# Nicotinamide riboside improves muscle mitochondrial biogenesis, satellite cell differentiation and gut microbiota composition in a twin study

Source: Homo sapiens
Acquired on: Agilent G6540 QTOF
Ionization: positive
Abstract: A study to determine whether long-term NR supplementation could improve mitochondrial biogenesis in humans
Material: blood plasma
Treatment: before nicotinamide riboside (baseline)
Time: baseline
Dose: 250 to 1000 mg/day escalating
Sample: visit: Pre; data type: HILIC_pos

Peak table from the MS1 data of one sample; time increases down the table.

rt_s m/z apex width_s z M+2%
387 1435.957 8.9e2 5 1 -
387 1382.035 8.7e2 4 - -
387 1035.028 6.9e2 6 - -
387 302.020 6.4e2 9 - -
387 1075.983 4.9e2 4 1 -
387 639.105 4.9e2 6 - -
387 1421.990 4.5e2 4 1 -
387 689.016 4.4e2 3 - -
387 1248.989 4.0e2 3 - -
387 1222.524 3.9e2 2 - -
387 146.081 3.8e2 18 - -
387 157.061 1.0e3 29 - -
387 1091.951 8.9e2 6 1 43
387 787.953 7.1e2 8 - -
387 1090.949 6.2e2 6 - -
387 1058.011 6.2e2 9 - -
387 786.952 5.8e2 4 - -
387 210.161 5.5e2 12 - -
387 195.185 4.8e2 12 - -
387 1063.014 4.2e2 7 - -
387 340.351 3.9e2 4 - -
388 690.024 1.4e3 6 - -
388 735.984 9.0e2 16 - -
388 72.080 8.1e2 4 - -
388 428.336 6.0e2 32 - -
388 664.456 5.6e2 9 - -
388 377.327 5.5e2 4 - -
388 876.518 4.3e2 4 - -
388 729.969 4.0e2 7 - -
389 1036.034 1.7e3 6 - -
389 1081.993 7.3e2 12 1 -
389 150.113 6.4e2 9 - -
389 257.224 5.1e2 7 - -
389 746.952 4.7e2 4 - -
389 729.977 4.1e2 6 - -
389 231.098 6.5e2 2 - -
389 516.102 6.2e2 5 - -
389 336.321 5.5e2 5 - -
389 565.568 5.4e2 25 - -
389 394.168 5.0e2 7 - -
